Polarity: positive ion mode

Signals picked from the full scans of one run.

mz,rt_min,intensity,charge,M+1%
678.379,10.31,1.3e1,-,-
728.269,10.31,1.2e1,-,-
261.228,10.32,4.9e1,-,-
368.160,10.32,3.9e1,-,-
705.334,10.32,3.0e1,-,-
704.323,10.32,2.3e1,-,-
201.014,10.32,1.6e1,-,-
615.319,10.32,1.1e1,-,-
779.315,10.32,1.0e1,-,-
366.152,10.32,4.3e1,-,-
367.649,10.32,3.0e1,-,-
111.986,10.32,1.3e1,-,-
568.233,10.32,1.2e1,-,-
101.015,10.32,5.1e0,-,-
335.268,10.33,3.6e1,-,-
115.964,10.33,1.9e1,-,-
243.217,10.33,1.5e1,-,-
145.959,10.36,1.2e1,-,-
185.987,10.37,1.1e1,-,-
113.017,10.38,1.5e1,-,-
143.960,10.38,2.1e1,-,-
155.006,10.39,2.6e1,-,-
117.967,10.39,7.3e0,-,-
139.992,10.40,3.0e1,-,-
201.010,10.40,2.1e1,-,-
128.954,10.42,3.3e1,-,-
158.004,10.42,1.6e1,-,-
159.974,10.43,1.2e1,-,-
186.963,10.43,3.4e1,-,-
137.969,10.43,6.1e0,-,-
101.075,10.44,1.1e1,-,-
110.521,10.44,6.7e0,-,-
139.988,10.45,3.2e1,-,-
111.523,10.46,2.5e1,-,-
112.520,10.46,1.3e1,-,-
186.965,10.47,4.3e1,-,-
169.982,10.47,9.9e0,-,-
165.990,10.47,9.1e0,-,-
102.009,10.47,6.1e0,-,-
492.272,10.48,3.9e1,-,-
240.102,10.48,1.1e1,-,-
618.240,10.48,7.1e0,-,-
149.025,10.48,5.1e0,-,-
287.627,10.49,9.1e0,-,-
102.093,10.49,1.5e1,-,-
286.626,10.49,8.1e0,-,-
114.077,10.49,6.1e0,-,-
111.982,10.52,1.7e1,-,-
115.971,10.53,2.1e1,-,-
101.070,10.53,7.1e0,-,-
159.977,10.54,1.3e1,-,-
154.998,10.54,2.3e1,-,-
144.990,10.54,8.1e0,-,-
110.522,10.54,6.1e0,-,-
101.013,10.54,5.8e0,-,-
117.965,10.55,9.1e0,-,-
130.970,10.56,3.4e1,-,-
140.992,10.56,1.9e1,-,-
126.970,10.57,8.1e0,-,-
571.256,10.57,6.1e0,-,-
140.960,10.58,9.1e0,-,-
497.317,10.59,2.7e1,-,-
368.159,10.59,2.0e1,-,-
138.982,10.59,7.1e0,-,-
516.327,10.59,6.8e0,-,-
108.964,10.59,5.1e0,-,-
114.982,10.59,5.1e0,-,-
367.151,10.60,4.9e1,-,-
139.995,10.60,3.1e1,-,-
700.354,10.60,2.8e1,1,54
367.661,10.60,2.0e1,-,-
426.276,10.60,7.1e0,-,-
115.968,10.60,2.5e1,-,-
158.008,10.60,1.8e1,-,-
696.434,10.60,1.3e1,-,-
515.315,10.60,1.1e1,-,-
337.270,10.60,5.1e0,-,-
143.965,10.61,2.4e1,-,-
184.987,10.63,2.0e1,-,-
335.264,10.64,4.9e1,-,-
241.884,10.64,1.8e1,-,-
303.896,10.65,8.1e0,-,-
102.131,10.65,5.1e0,-,-
100.010,10.66,1.1e1,-,-
130.006,10.66,1.1e1,-,-
100.962,10.66,6.1e0,-,-
477.286,10.67,4.7e1,-,-
138.990,10.67,1.5e1,-,-
109.521,10.68,6.1e0,-,-
110.020,10.69,4.1e1,-,-
113.017,10.69,1.4e1,-,-
223.997,10.69,9.1e0,-,-
100.014,10.70,1.1e1,-,-
110.521,10.70,9.4e0,-,-
102.094,10.71,1.4e1,-,-
143.965,10.71,3.0e1,-,-
139.990,10.72,2.7e1,-,-
143.053,10.73,5.1e0,-,-
127.972,10.73,5.1e0,-,-
201.016,10.74,1.7e1,-,-
140.991,10.75,1.6e1,-,-
117.962,10.75,1.3e1,-,-
185.994,10.75,1.2e1,-,-
112.520,10.76,1.3e1,-,-
102.088,10.76,8.1e0,-,-
186.962,10.78,3.1e1,-,-
140.998,10.79,1.6e1,-,-
154.999,10.80,2.1e1,-,-
185.990,10.81,1.1e1,-,-
102.032,10.81,1.0e1,-,-
102.509,10.81,7.1e0,-,-
184.988,10.82,2.6e1,-,-
520.263,10.82,1.4e1,-,-
117.968,10.82,7.1e0,-,-
101.507,10.82,7.1e0,-,-
130.009,10.82,1.0e1,-,-
185.987,10.84,9.1e0,-,-
101.072,10.84,8.1e0,-,-
125.967,10.84,7.8e0,-,-
155.002,10.85,2.3e1,-,-
101.067,10.86,7.1e0,-,-
139.995,10.87,3.0e1,-,-
139.991,10.88,2.8e1,-,-
114.968,10.89,1.3e1,-,-
147.940,10.90,7.1e0,-,-
144.994,10.91,9.1e0,-,-
201.010,10.93,1.6e1,-,-
169.982,10.94,1.2e1,-,-
140.960,10.94,7.2e0,-,-
149.027,10.94,5.1e0,-,-
101.010,10.94,5.1e0,-,-
154.993,10.95,2.4e1,-,-
112.517,10.95,1.8e1,-,-
158.007,10.95,1.7e1,-,-
241.895,10.96,1.7e1,-,-
113.019,10.96,1.4e1,-,-
110.519,10.96,7.9e0,-,-
352.161,10.96,5.1e0,-,-
163.145,10.97,9.1e0,-,-
332.133,10.97,8.1e0,-,-
348.140,10.98,4.1e1,-,-
208.102,10.98,6.1e0,-,-
140.997,10.98,1.9e1,-,-
274.859,10.99,5.1e0,-,-
130.968,11.00,2.4e1,-,-
101.066,11.00,6.1e0,-,-
145.956,11.02,1.4e1,-,-
185.989,11.02,1.3e1,-,-
577.276,11.04,1.5e1,-,-
114.974,11.04,1.4e1,-,-
112.521,11.05,1.1e1,-,-
697.420,11.05,6.1e0,-,-
102.097,11.06,1.4e1,-,-
115.967,11.07,2.1e1,-,-
201.014,11.07,1.6e1,-,-
138.979,11.07,7.1e0,-,-
661.379,11.07,6.1e0,-,-
128.953,11.08,2.9e1,-,-
154.998,11.08,2.3e1,-,-
159.973,11.09,1.5e1,-,-
172.000,11.09,1.0e1,-,-
186.967,11.09,4.6e1,-,-
142.974,11.09,1.2e1,-,-
102.024,11.09,5.9e0,-,-
102.506,11.10,5.1e0,-,-
241.892,11.11,1.9e1,-,-
117.962,11.11,1.3e1,-,-
126.964,11.13,6.1e0,-,-
102.129,11.15,6.5e0,-,-
111.523,11.15,2.6e1,-,-
102.015,11.15,7.1e0,-,-
559.177,11.16,2.5e1,-,-
102.092,11.16,1.4e1,-,-
112.964,11.16,1.1e1,-,-
139.992,11.17,3.7e1,-,-
255.221,11.17,7.1e0,-,-
110.018,11.18,3.5e1,-,-
301.219,11.18,2.5e1,-,-
527.242,11.18,2.3e1,1,37
469.239,11.18,2.2e1,-,-
100.011,11.18,1.0e1,-,-
117.954,11.18,7.0e0,-,-
101.514,11.18,5.1e0,-,-
283.204,11.19,2.3e1,-,-
281.087,11.19,1.0e1,-,-
337.282,11.20,3.9e1,-,-
111.521,11.20,2.9e1,-,-
156.991,11.21,1.1e1,-,-
114.016,11.21,8.5e0,-,-
489.158,11.21,6.0e0,-,-
186.961,11.22,2.9e1,-,-
542.337,11.24,1.9e1,-,-
241.891,11.24,1.6e1,-,-
102.093,11.24,1.2e1,-,-
171.992,11.24,9.1e0,-,-
288.638,11.25,3.2e1,-,-
619.267,11.25,2.8e1,1,44
453.257,11.25,1.2e1,-,-
412.215,11.26,3.3e1,-,-
287.636,11.26,2.3e1,2,30
100.014,11.26,1.2e1,-,-
138.970,11.26,5.4e0,-,-
110.523,11.26,8.1e0,-,-
279.138,11.26,6.1e0,-,-
125.991,11.26,5.1e0,-,-
278.632,11.27,1.4e1,-,-
158.014,11.27,1.2e1,-,-
115.967,11.28,2.4e1,-,-
101.069,11.28,1.0e1,-,-
185.991,11.29,1.1e1,-,-
303.894,11.30,5.1e0,-,-
542.322,11.31,1.5e1,-,-
112.519,11.31,1.6e1,-,-
101.509,11.32,8.1e0,-,-
497.321,11.33,3.8e1,-,-
634.215,11.33,2.1e1,-,-
440.284,11.33,6.3e0,-,-
537.311,11.34,3.5e1,-,-
532.364,11.34,2.7e1,-,-
130.971,11.34,2.0e1,-,-
111.984,11.34,1.9e1,-,-
137.985,11.34,8.8e0,-,-
149.958,11.34,6.1e0,-,-
560.392,11.34,6.1e0,-,-
335.264,11.35,2.9e1,-,-
110.020,11.36,3.6e1,-,-
637.207,11.36,2.9e1,-,-
143.963,11.36,2.7e1,-,-
582.302,11.36,8.1e0,-,-
241.892,11.36,2.0e1,-,-
158.004,11.36,1.0e1,-,-
511.295,11.36,8.1e0,-,-
366.385,11.36,7.1e0,-,-
499.319,11.36,6.1e0,-,-
561.275,11.37,3.8e1,-,-
102.094,11.37,1.0e1,-,-
696.407,11.37,5.1e0,-,-
186.961,11.38,2.3e1,-,-
112.960,11.38,1.9e1,-,-
538.306,11.38,1.3e1,-,-
101.504,11.38,8.4e0,-,-
482.339,11.39,2.9e1,-,-
596.316,11.39,1.8e1,-,-
128.956,11.40,2.3e1,-,-
337.284,11.41,2.3e1,-,-
201.018,11.41,1.1e1,-,-
223.990,11.41,8.1e0,-,-
113.017,11.42,2.0e1,-,-
153.961,11.42,5.1e0,-,-
115.969,11.43,2.2e1,-,-
480.979,11.43,5.1e0,-,-
158.003,11.47,1.7e1,-,-
143.962,11.47,2.8e1,-,-
184.987,11.47,2.3e1,-,-
241.888,11.47,1.7e1,-,-
410.190,11.47,7.1e0,-,-
130.012,11.47,7.1e0,-,-
138.979,11.50,5.1e0,-,-
563.201,11.51,1.5e1,-,-
480.315,11.51,1.4e1,-,-
470.248,11.52,1.3e1,-,-
469.145,11.52,1.3e1,-,-
112.967,11.52,1.1e1,-,-
125.971,11.52,6.8e0,-,-
619.261,11.53,1.7e1,-,-
169.982,11.53,7.0e0,-,-
333.252,11.53,3.8e1,-,-
113.016,11.53,1.5e1,-,-
182.980,11.54,2.3e1,-,-
542.317,11.54,1.7e1,-,-
201.003,11.54,8.3e0,-,-
140.958,11.54,6.2e0,-,-
521.920,11.56,6.1e0,-,-
507.283,11.57,3.1e1,-,-
532.359,11.58,4.4e1,-,-
569.247,11.58,2.0e1,-,-
139.989,11.59,3.9e1,-,-
261.225,11.59,3.7e1,-,-
543.297,11.59,1.1e1,-,-
406.181,11.59,8.1e0,-,-
115.966,11.60,2.3e1,-,-
101.506,11.60,1.1e1,-,-
101.068,11.60,1.0e1,-,-
109.024,11.60,5.8e0,-,-
101.011,11.61,7.0e0,-,-
102.091,11.63,9.8e0,-,-
153.958,11.63,7.1e0,-,-
130.974,11.64,2.2e1,-,-
100.010,11.64,1.1e1,-,-
140.969,11.64,9.1e0,-,-
110.519,11.64,7.6e0,-,-
128.957,11.65,2.5e1,-,-
130.969,11.67,1.8e1,-,-
243.890,11.67,1.2e1,-,-
165.991,11.68,1.0e1,-,-
102.030,11.69,1.1e1,-,-
338.287,11.69,8.1e0,-,-
598.299,11.69,1.0e1,-,-
185.990,11.70,9.1e0,-,-
128.955,11.71,3.1e1,-,-
100.014,11.71,9.1e0,-,-
117.961,11.74,1.1e1,-,-
580.290,11.74,8.1e0,-,-
102.511,11.74,6.1e0,-,-
597.308,11.75,3.9e1,-,-
653.213,11.75,6.1e0,-,-
100.010,11.75,1.1e1,-,-
102.094,11.75,9.1e0,-,-
101.510,11.75,7.9e0,-,-
100.510,11.76,4.5e1,-,-
579.296,11.76,3.7e1,-,-
112.520,11.76,2.1e1,-,-
154.998,11.76,1.5e1,-,-
101.011,11.76,8.1e0,-,-
184.991,11.77,2.4e1,-,-
130.970,11.77,2.1e1,-,-
140.999,11.78,1.7e1,-,-
333.157,11.78,5.1e0,-,-
100.964,11.80,6.1e0,-,-
125.971,11.80,1.1e1,-,-
115.969,11.81,3.2e1,-,-
138.978,11.81,1.1e1,-,-
178.994,11.81,8.1e0,-,-
130.015,11.81,7.1e0,-,-
113.019,11.82,1.7e1,-,-
144.984,11.82,9.2e0,-,-
241.889,11.83,2.3e1,-,-
128.956,11.83,1.9e1,-,-
102.013,11.83,6.1e0,-,-
366.377,11.84,1.2e1,-,-
109.023,11.84,6.1e0,-,-
101.009,11.86,8.1e0,-,-
497.351,11.86,1.6e1,-,-
182.984,11.87,3.0e1,-,-
137.962,11.87,5.1e0,-,-
111.520,11.88,3.6e1,-,-
128.952,11.89,2.6e1,-,-
110.522,11.89,7.1e0,-,-
100.958,11.89,6.1e0,-,-
272.876,11.89,5.1e0,-,-
102.130,11.90,9.1e0,-,-
178.988,11.90,5.4e0,-,-
158.007,11.91,1.5e1,-,-
335.264,11.93,3.8e1,-,-
143.963,11.93,3.1e1,-,-
241.888,11.93,2.2e1,-,-
507.285,11.93,2.0e1,-,-
113.018,11.95,1.6e1,-,-
572.438,11.96,3.4e1,-,-
185.994,11.96,7.4e0,-,-
128.955,11.97,2.1e1,-,-
433.242,11.97,1.6e1,-,-
101.072,11.97,1.4e1,-,-
125.970,11.97,1.2e1,-,-
130.971,11.99,1.6e1,-,-
101.511,11.99,1.0e1,-,-
247.225,12.00,9.8e0,-,-
103.958,12.00,6.1e0,-,-
107.073,12.00,5.5e0,-,-
467.367,12.01,3.5e1,-,-
437.344,12.01,7.1e0,-,-
158.968,12.02,4.5e1,-,-
184.992,12.02,4.1e1,-,-
498.407,12.02,3.2e1,-,-
143.961,12.02,3.0e1,-,-
141.000,12.02,2.8e1,-,-
115.969,12.02,2.6e1,-,-
102.090,12.02,7.1e0,-,-
108.021,12.02,5.1e0,-,-
505.322,12.02,5.1e0,-,-
112.961,12.02,8.3e0,-,-
101.507,12.03,8.4e0,-,-
223.995,12.04,1.1e1,-,-
130.010,12.04,8.1e0,-,-
358.277,12.05,2.7e1,-,-
117.964,12.05,1.2e1,-,-
352.310,12.06,2.8e1,-,-
111.522,12.07,3.3e1,-,-
128.953,12.07,2.3e1,-,-
142.992,12.07,1.1e1,-,-
139.992,12.08,4.5e1,-,-
100.511,12.09,4.7e1,-,-
115.966,12.10,2.6e1,-,-
415.303,12.12,3.0e1,-,-
110.524,12.12,9.1e0,-,-
499.394,12.12,9.1e0,-,-
425.374,12.12,6.1e0,-,-
101.071,12.13,1.0e1,-,-
110.521,12.13,8.8e0,-,-
262.148,12.13,1.4e1,-,-
102.507,12.13,8.1e0,-,-
143.964,12.14,3.9e1,-,-
140.996,12.14,3.1e1,-,-
349.300,12.14,2.0e1,-,-
394.354,12.14,1.5e1,-,-
101.512,12.14,1.2e1,-,-
137.967,12.14,1.0e1,-,-
100.013,12.15,2.0e1,-,-
201.008,12.15,1.4e1,-,-
101.075,12.17,1.2e1,-,-
